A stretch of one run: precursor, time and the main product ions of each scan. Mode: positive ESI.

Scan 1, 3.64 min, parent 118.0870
pic 98.9754 / 141; pic 118.0874 / 1000

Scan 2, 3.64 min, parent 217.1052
pic 75.0057 / 93; pic 81.0707 / 105; pic 98.9811 / 82; pic 110.9751 / 105; pic 131.0026 / 113; pic 132.9494 / 97; pic 133.9349 / 163; pic 142.9932 / 82; pic 151.9372 / 78; pic 155.9724 / 113; pic 156.9956 / 179; pic 174.9930 / 191; pic 176.9638 / 62; pic 177.0118 / 89; pic 193.0005 / 86; pic 193.9964 / 121; pic 195.0143 / 82; pic 198.1867 / 113; pic 202.1447 / 66; pic 215.0890 / 66; pic 217.1064 / 1000

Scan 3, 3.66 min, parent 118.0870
pic 98.9778 / 96; pic 107.0085 / 126; pic 107.0216 / 110; pic 108.0151 / 80; pic 118.0876 / 1000

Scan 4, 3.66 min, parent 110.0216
pic 82.9993 / 375; pic 87.0062 / 1000; pic 95.0126 / 417; pic 96.0110 / 865; pic 98.0166 / 312; pic 99.0152 / 552; pic 110.0191 / 250

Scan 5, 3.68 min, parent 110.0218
pic 86.0085 / 539; pic 87.0042 / 1000; pic 88.0053 / 250; pic 90.9468 / 172; pic 96.0129 / 500; pic 97.0006 / 398; pic 99.0147 / 617; pic 99.9535 / 242

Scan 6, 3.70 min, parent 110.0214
pic 77.9816 / 113; pic 87.0042 / 1000; pic 95.1023 / 186; pic 96.0099 / 127; pic 99.0118 / 231; pic 99.9470 / 118

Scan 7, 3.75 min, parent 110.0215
pic 81.0725 / 145; pic 87.0051 / 1000; pic 90.0103 / 181; pic 96.0091 / 238; pic 97.0113 / 124; pic 98.0172 / 155; pic 98.0310 / 176; pic 99.0155 / 482; pic 99.9455 / 109

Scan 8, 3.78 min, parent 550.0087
pic 117.9974 / 79; pic 133.9706 / 79; pic 167.0211 / 188; pic 175.9828 / 74; pic 213.0000 / 93; pic 300.9278 / 82; pic 338.9694 / 74; pic 358.9456 / 120; pic 421.0259 / 93; pic 436.2584 / 107; pic 469.0736 / 120; pic 483.4059 / 109; pic 488.4026 / 87; pic 519.5280 / 96; pic 526.5089 / 1000; pic 526.9905 / 287; pic 527.4866 / 139; pic 527.9946 / 85; pic 531.5150 / 251; pic 532.0073 / 128; pic 538.4905 / 85; pic 548.4429 / 98

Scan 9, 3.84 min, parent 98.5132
pic 78.0002 / 371; pic 87.0054 / 1000; pic 88.9540 / 306; pic 96.0088 / 194

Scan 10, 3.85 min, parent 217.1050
pic 107.0421 / 62; pic 131.9878 / 62; pic 133.9286 / 88; pic 135.1169 / 65; pic 142.9845 / 94; pic 157.0990 / 71; pic 167.0201 / 53; pic 167.0394 / 71; pic 168.9888 / 71; pic 170.0159 / 91; pic 170.9863 / 53; pic 173.0502 / 68; pic 176.0334 / 162; pic 178.0016 / 62; pic 181.1135 / 56; pic 192.9618 / 59; pic 193.9636 / 53; pic 195.0166 / 129; pic 195.0763 / 91; pic 205.0000 / 65; pic 213.0080 / 103; pic 217.1039 / 1000

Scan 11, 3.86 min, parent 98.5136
pic 87.0049 / 1000; pic 96.0087 / 830

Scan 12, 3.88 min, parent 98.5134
pic 78.0018 / 1000; pic 82.9993 / 943; pic 87.0027 / 972; pic 91.8735 / 400; pic 96.0127 / 915

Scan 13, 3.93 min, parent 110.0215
pic 77.9989 / 195; pic 87.0054 / 1000; pic 88.0031 / 219; pic 90.0130 / 171; pic 90.9503 / 281; pic 95.0113 / 195; pic 96.0116 / 482; pic 99.0167 / 213

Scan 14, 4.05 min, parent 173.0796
pic 92.9677 / 52; pic 102.9700 / 107; pic 111.9827 / 97; pic 121.0098 / 83; pic 125.9886 / 69; pic 130.9941 / 203; pic 131.9301 / 234; pic 131.9665 / 90; pic 131.9981 / 141; pic 140.0569 / 79; pic 140.9572 / 93; pic 142.0432 / 69; pic 142.9544 / 83; pic 149.0070 / 52; pic 149.9323 / 72; pic 150.0220 / 314; pic 150.0691 / 131; pic 150.9656 / 62; pic 151.0168 / 76; pic 151.9377 / 76; pic 173.0788 / 1000

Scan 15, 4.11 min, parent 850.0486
pic 115.0399 / 159; pic 167.2166 / 131; pic 173.9880 / 179; pic 181.1001 / 104; pic 212.9952 / 127; pic 228.8532 / 120; pic 243.1216 / 116; pic 265.1609 / 100; pic 307.8464 / 100; pic 431.9699 / 191; pic 457.0741 / 127; pic 488.7176 / 112; pic 567.1807 / 199; pic 620.2455 / 120; pic 655.9760 / 139; pic 680.8867 / 112; pic 700.0652 / 120; pic 751.2864 / 131; pic 795.4238 / 163; pic 808.0096 / 1000; pic 809.0261 / 195; pic 850.0488 / 299

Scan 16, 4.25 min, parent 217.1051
pic 84.9609 / 82; pic 98.9882 / 119; pic 105.0170 / 123; pic 128.9843 / 49; pic 130.9962 / 107; pic 132.9687 / 91; pic 135.1160 / 107; pic 148.0070 / 99; pic 149.0080 / 82; pic 151.9410 / 99; pic 154.9938 / 62; pic 157.0082 / 78; pic 158.0160 / 82; pic 191.9782 / 144; pic 192.1336 / 107; pic 195.0354 / 70; pic 208.1084 / 136; pic 210.9834 / 123; pic 217.1034 / 1000

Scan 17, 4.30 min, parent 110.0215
pic 79.0195 / 156; pic 87.0067 / 1000; pic 90.0074 / 195; pic 96.0079 / 602; pic 97.0127 / 289; pic 98.0173 / 273; pic 99.0157 / 547; pic 100.9427 / 203; pic 105.0121 / 250; pic 107.0155 / 195; pic 110.0214 / 297

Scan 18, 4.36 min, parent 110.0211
pic 78.0008 / 422; pic 87.0070 / 969; pic 88.0199 / 344; pic 90.0116 / 438; pic 91.9627 / 344; pic 96.0099 / 1000; pic 99.0147 / 500; pic 99.9475 / 359; pic 100.0288 / 531

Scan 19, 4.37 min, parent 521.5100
pic 142.0205 / 111; pic 150.9703 / 133; pic 303.9833 / 240; pic 313.2028 / 133; pic 334.8718 / 142; pic 375.8983 / 151; pic 394.1053 / 116; pic 401.9830 / 196; pic 409.0614 / 116; pic 440.8998 / 124; pic 450.7425 / 129; pic 451.4982 / 138; pic 452.0608 / 160; pic 463.0879 / 138; pic 472.8360 / 120; pic 489.9904 / 133; pic 498.4970 / 1000; pic 499.0013 / 258; pic 499.4994 / 129; pic 507.5045 / 640; pic 511.5717 / 151; pic 516.4991 / 133

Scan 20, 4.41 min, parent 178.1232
pic 112.9950 / 62; pic 119.0497 / 128; pic 119.0658 / 99; pic 132.0087 / 60; pic 135.9272 / 47; pic 140.0409 / 89; pic 149.0141 / 125; pic 150.0192 / 62; pic 153.0564 / 78; pic 160.0072 / 60; pic 178.1248 / 1000

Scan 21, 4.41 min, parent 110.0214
pic 86.0290 / 313; pic 87.0062 / 847; pic 89.0128 / 244; pic 90.9526 / 191; pic 92.0161 / 206; pic 96.0119 / 1000; pic 99.0121 / 176

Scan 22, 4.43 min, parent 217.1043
pic 116.9852 / 98; pic 141.0005 / 90; pic 145.9232 / 73; pic 154.9713 / 110; pic 159.0045 / 118; pic 162.9437 / 110; pic 177.0050 / 212; pic 190.0359 / 102; pic 193.0353 / 151; pic 194.9824 / 98; pic 196.1395 / 151; pic 198.9844 / 90; pic 210.9758 / 94; pic 212.9941 / 151; pic 217.1055 / 1000

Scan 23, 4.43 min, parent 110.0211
pic 78.0015 / 554; pic 86.0283 / 446; pic 87.0061 / 1000; pic 90.0109 / 325; pic 96.0120 / 675; pic 97.0125 / 434; pic 98.0186 / 313; pic 99.0108 / 361; pic 100.0165 / 446

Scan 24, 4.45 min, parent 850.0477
pic 115.0397 / 174; pic 177.0982 / 143; pic 204.0941 / 179; pic 287.9348 / 125; pic 287.9791 / 125; pic 346.0720 / 134; pic 428.5265 / 156; pic 433.9366 / 125; pic 450.0115 / 125; pic 451.2110 / 125; pic 497.0714 / 152; pic 542.2886 / 170; pic 563.9664 / 196; pic 572.0173 / 125; pic 648.0255 / 130; pic 675.9773 / 192; pic 712.2575 / 130; pic 741.1301 / 134; pic 759.2068 / 143; pic 807.9958 / 1000; pic 808.9930 / 134; pic 850.0527 / 719

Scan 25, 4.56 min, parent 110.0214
pic 79.9975 / 301; pic 87.0063 / 1000; pic 96.0155 / 358; pic 99.0187 / 106

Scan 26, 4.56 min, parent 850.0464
pic 136.0100 / 91; pic 316.9213 / 94; pic 348.9907 / 91; pic 431.9479 / 88; pic 450.1068 / 77; pic 523.9507 / 110; pic 544.8783 / 88; pic 630.2717 / 110; pic 633.3481 / 85; pic 657.8046 / 85; pic 673.9464 / 80; pic 675.9786 / 196; pic 756.9391 / 88; pic 761.9204 / 74; pic 770.1354 / 74; pic 784.1652 / 91; pic 808.0005 / 1000; pic 808.9597 / 77; pic 817.3583 / 116; pic 826.3702 / 77; pic 830.9072 / 91; pic 850.0514 / 372

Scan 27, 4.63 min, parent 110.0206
pic 87.0063 / 1000; pic 90.9481 / 123; pic 96.0110 / 955; pic 98.0177 / 448; pic 99.9487 / 188; pic 100.0233 / 279; pic 105.0156 / 201

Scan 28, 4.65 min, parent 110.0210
pic 78.0011 / 327; pic 87.0065 / 885; pic 90.9452 / 212; pic 92.0504 / 265; pic 96.0107 / 1000; pic 97.9513 / 150; pic 99.0119 / 248

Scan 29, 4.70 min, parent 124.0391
pic 80.0498 / 33; pic 99.9138 / 44; pic 99.9472 / 69; pic 113.9645 / 36; pic 124.0410 / 1000

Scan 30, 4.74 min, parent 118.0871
pic 117.5258 / 120; pic 117.5415 / 62; pic 118.0870 / 1000; pic 118.4027 / 44

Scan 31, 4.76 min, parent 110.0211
pic 77.9991 / 192; pic 82.9978 / 98; pic 87.0062 / 1000; pic 88.0291 / 105; pic 95.0136 / 101; pic 95.0350 / 154; pic 96.0124 / 325; pic 98.0095 / 147; pic 99.0124 / 185; pic 105.0186 / 115

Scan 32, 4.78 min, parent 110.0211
pic 87.0046 / 1000; pic 96.0092 / 448; pic 99.0163 / 202; pic 99.1146 / 119; pic 100.0002 / 246; pic 100.0216 / 276

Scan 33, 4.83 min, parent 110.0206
pic 77.9988 / 402; pic 87.0049 / 1000; pic 96.0113 / 976; pic 99.0143 / 866; pic 101.9859 / 317; pic 107.0161 / 366

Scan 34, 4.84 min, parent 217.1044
pic 129.0237 / 129; pic 131.0007 / 144; pic 133.9276 / 492; pic 151.9677 / 129; pic 153.1617 / 85; pic 156.9717 / 119; pic 167.1491 / 159; pic 168.0986 / 169; pic 173.9452 / 119; pic 173.9857 / 139; pic 174.9607 / 85; pic 174.9790 / 149; pic 175.9533 / 159; pic 176.9394 / 134; pic 177.0036 / 269; pic 193.0041 / 144; pic 193.1362 / 358; pic 195.0174 / 428; pic 202.0286 / 104; pic 202.0934 / 99; pic 211.0138 / 99; pic 217.1060 / 1000

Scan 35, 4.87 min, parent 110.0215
pic 78.0013 / 430; pic 86.0097 / 494; pic 87.0054 / 1000; pic 89.8688 / 291; pic 96.0099 / 810; pic 99.0154 / 405

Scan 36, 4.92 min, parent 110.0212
pic 78.0022 / 1000; pic 87.0060 / 417; pic 93.0437 / 223; pic 96.0114 / 216; pic 97.0107 / 237; pic 99.0134 / 381; pic 103.0235 / 201

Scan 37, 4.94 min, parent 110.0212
pic 78.0004 / 308; pic 80.9952 / 262; pic 81.0344 / 327; pic 87.0054 / 1000; pic 88.0124 / 262; pic 96.0025 / 365; pic 97.0114 / 327; pic 98.0157 / 327; pic 99.0147 / 477; pic 107.0108 / 280; pic 108.0194 / 290

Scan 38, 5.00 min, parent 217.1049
pic 98.9795 / 145; pic 115.9638 / 134; pic 135.9252 / 59; pic 138.9271 / 82; pic 146.0655 / 45; pic 146.9728 / 71; pic 149.0137 / 193; pic 164.9861 / 97; pic 165.1847 / 45; pic 173.0103 / 41; pic 173.9873 / 67; pic 177.0056 / 112; pic 187.9873 / 115; pic 194.9911 / 78; pic 195.0142 / 178; pic 199.1677 / 108; pic 217.1075 / 1000

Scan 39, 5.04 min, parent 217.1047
pic 80.9468 / 73; pic 83.9785 / 164; pic 96.9427 / 86; pic 97.9932 / 129; pic 125.1003 / 134; pic 128.9848 / 134; pic 150.9781 / 147; pic 174.9436 / 86; pic 177.0105 / 341; pic 184.9298 / 47; pic 192.0047 / 103; pic 192.9989 / 138; pic 213.0364 / 151; pic 217.1048 / 1000

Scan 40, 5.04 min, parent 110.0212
pic 87.0058 / 1000; pic 88.0058 / 500; pic 96.0121 / 293; pic 98.0149 / 302; pic 99.0096 / 905

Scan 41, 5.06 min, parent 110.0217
pic 87.0049 / 488; pic 88.0245 / 448; pic 91.0115 / 248; pic 98.0129 / 232; pic 99.0151 / 1000; pic 99.0384 / 280

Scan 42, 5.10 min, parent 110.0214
pic 86.0082 / 550; pic 87.0049 / 260; pic 96.0117 / 1000; pic 98.0153 / 397; pic 99.0137 / 527

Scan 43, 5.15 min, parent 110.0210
pic 77.9997 / 214; pic 87.0046 / 1000; pic 96.0122 / 214; pic 98.0154 / 175; pic 98.9725 / 159; pic 99.0129 / 437

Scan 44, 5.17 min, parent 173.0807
pic 90.9027 / 110; pic 90.9505 / 110; pic 125.9867 / 93; pic 126.9709 / 110; pic 127.0252 / 148; pic 128.9853 / 68; pic 130.9753 / 97; pic 131.9377 / 118; pic 132.1026 / 84; pic 132.9920 / 84; pic 139.0191 / 76; pic 149.9409 / 84; pic 150.0145 / 380; pic 150.9412 / 76; pic 155.9769 / 148; pic 158.0584 / 118; pic 159.0097 / 101; pic 161.0796 / 105; pic 167.0212 / 118; pic 167.9509 / 110; pic 167.9767 / 97; pic 173.0789 / 1000

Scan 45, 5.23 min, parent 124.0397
pic 91.0295 / 68; pic 124.0399 / 1000

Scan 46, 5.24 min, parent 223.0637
pic 107.0301 / 144; pic 113.9636 / 133; pic 115.9824 / 94; pic 140.9673 / 94; pic 141.9626 / 178; pic 168.9584 / 67; pic 180.9849 / 278; pic 182.9800 / 72; pic 190.9989 / 106; pic 192.0057 / 133; pic 194.9894 / 167; pic 199.0045 / 133; pic 199.9998 / 128; pic 201.0015 / 83; pic 207.0342 / 755; pic 209.0119 / 133; pic 223.0646 / 1000

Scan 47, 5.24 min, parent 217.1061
pic 126.0545 / 156; pic 131.0095 / 95; pic 132.9626 / 95; pic 134.8904 / 147; pic 138.9855 / 137; pic 140.9948 / 90; pic 152.9761 / 137; pic 154.9694 / 137; pic 158.0128 / 85; pic 164.9070 / 85; pic 164.9619 / 62; pic 164.9918 / 66; pic 165.0977 / 52; pic 174.9539 / 62; pic 174.9751 / 142; pic 175.0329 / 100; pic 183.0014 / 109; pic 184.1289 / 137; pic 184.9329 / 76; pic 188.0256 / 90; pic 193.0154 / 71; pic 217.1048 / 1000

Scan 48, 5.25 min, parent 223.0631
pic 90.9838 / 237; pic 116.9822 / 263; pic 142.9755 / 263; pic 159.0109 / 263; pic 181.9230 / 96; pic 192.0102 / 140; pic 199.9829 / 96; pic 200.9586 / 167; pic 206.9722 / 184; pic 207.0336 / 684; pic 208.0393 / 158; pic 210.0086 / 193; pic 213.8347 / 281; pic 220.1362 / 281; pic 221.0309 / 316; pic 223.0625 / 1000

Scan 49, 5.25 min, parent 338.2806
pic 98.9770 / 40; pic 111.0129 / 47; pic 124.0795 / 39; pic 142.0829 / 33; pic 150.0128 / 35; pic 166.1390 / 49; pic 184.9896 / 43; pic 197.0228 / 36; pic 198.1261 / 92; pic 199.0246 / 52; pic 201.0758 / 40; pic 202.1076 / 32; pic 224.9410 / 68; pic 226.1544 / 173; pic 227.1606 / 42; pic 250.0186 / 37; pic 264.9924 / 32; pic 268.0133 / 45; pic 277.2027 / 36; pic 290.9874 / 37; pic 314.8491 / 33; pic 338.2794 / 1000

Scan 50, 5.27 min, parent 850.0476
pic 80.9498 / 91; pic 84.0473 / 88; pic 151.0069 / 107; pic 163.9668 / 94; pic 181.0831 / 104; pic 232.9199 / 88; pic 242.0064 / 97; pic 249.0390 / 97; pic 299.9270 / 94; pic 305.0939 / 101; pic 407.4090 / 97; pic 523.9636 / 91; pic 544.8689 / 94; pic 631.9816 / 107; pic 647.5460 / 91; pic 677.9659 / 84; pic 720.7988 / 91; pic 794.0492 / 146; pic 804.7656 / 91; pic 808.0031 / 1000; pic 808.9990 / 107; pic 850.0425 / 260

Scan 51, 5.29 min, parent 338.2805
pic 80.9470 / 47; pic 134.9994 / 47; pic 153.1258 / 43; pic 157.0967 / 45; pic 163.1484 / 38; pic 166.1335 / 80; pic 168.8319 / 59; pic 179.0158 / 47; pic 197.1518 / 42; pic 205.0372 / 31; pic 226.1522 / 213; pic 243.0526 / 87; pic 252.0797 / 33; pic 253.1378 / 71; pic 254.2074 / 36; pic 258.9362 / 36; pic 262.0434 / 33; pic 265.1312 / 40; pic 310.2522 / 45; pic 311.9448 / 33; pic 313.0162 / 45; pic 338.2783 / 1000

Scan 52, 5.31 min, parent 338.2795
pic 132.9855 / 64; pic 166.1351 / 54; pic 171.0603 / 69; pic 183.1132 / 62; pic 193.9818 / 59; pic 199.0870 / 62; pic 217.8671 / 51; pic 223.1012 / 77; pic 226.1601 / 90; pic 243.0641 / 51; pic 247.9834 / 64; pic 255.0271 / 77; pic 266.0536 / 74; pic 273.2595 / 51; pic 277.0933 / 67; pic 279.0031 / 108; pic 298.3071 / 56; pic 300.9839 / 54; pic 317.1124 / 72; pic 331.2107 / 59; pic 336.1210 / 54; pic 338.2806 / 1000

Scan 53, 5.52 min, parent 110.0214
pic 77.9985 / 215; pic 79.9585 / 323; pic 86.0088 / 280; pic 87.0062 / 1000; pic 90.0108 / 355; pic 93.0159 / 344; pic 96.0120 / 409; pic 97.0116 / 570; pic 99.0118 / 484

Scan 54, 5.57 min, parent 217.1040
pic 95.9818 / 49; pic 98.9787 / 58; pic 132.9137 / 52; pic 133.9284 / 123; pic 134.9631 / 65; pic 137.0333 / 52; pic 151.9380 / 143; pic 168.9474 / 55; pic 170.0956 / 78; pic 174.9912 / 65; pic 175.0377 / 65; pic 177.0092 / 110; pic 189.0916 / 62; pic 191.9959 / 91; pic 194.0082 / 94; pic 199.0838 / 107; pic 202.1401 / 81; pic 208.9662 / 81; pic 210.9830 / 58; pic 217.1031 / 1000

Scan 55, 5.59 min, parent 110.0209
pic 82.9977 / 327; pic 87.0076 / 1000; pic 96.0160 / 400; pic 97.0078 / 418; pic 97.9760 / 427; pic 99.0181 / 273; pic 108.0126 / 255

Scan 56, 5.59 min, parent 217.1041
pic 100.9911 / 42; pic 131.0036 / 88; pic 134.8868 / 126; pic 135.0008 / 73; pic 140.9945 / 76; pic 151.9366 / 92; pic 174.9712 / 84; pic 177.0062 / 298; pic 177.9547 / 73; pic 193.0208 / 126; pic 195.0546 / 73; pic 205.0105 / 126; pic 205.0367 / 107; pic 212.9923 / 80; pic 217.1062 / 1000

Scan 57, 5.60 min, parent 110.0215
pic 78.0012 / 459; pic 79.0198 / 703; pic 82.9987 / 446; pic 87.0029 / 1000; pic 88.0012 / 514; pic 90.0098 / 487; pic 95.9927 / 419; pic 99.0125 / 1000; pic 100.0333 / 257; pic 107.0159 / 432

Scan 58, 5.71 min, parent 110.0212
pic 77.9994 / 323; pic 86.0095 / 258; pic 87.0059 / 1000; pic 96.0102 / 557; pic 98.0164 / 250; pic 105.0151 / 226

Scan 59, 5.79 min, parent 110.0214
pic 78.0005 / 1000; pic 87.0053 / 877; pic 96.0127 / 800; pic 97.0301 / 539; pic 98.0153 / 169; pic 106.0147 / 954; pic 110.0225 / 400

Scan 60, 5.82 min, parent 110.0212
pic 79.9989 / 302; pic 86.0078 / 274; pic 87.0064 / 1000; pic 88.0241 / 330; pic 96.0066 / 264; pic 97.0284 / 123; pic 99.0127 / 236; pic 110.0223 / 179

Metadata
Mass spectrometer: maXis
Study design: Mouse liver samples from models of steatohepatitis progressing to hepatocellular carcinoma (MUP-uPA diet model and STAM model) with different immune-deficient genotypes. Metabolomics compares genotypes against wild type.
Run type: blank
Study: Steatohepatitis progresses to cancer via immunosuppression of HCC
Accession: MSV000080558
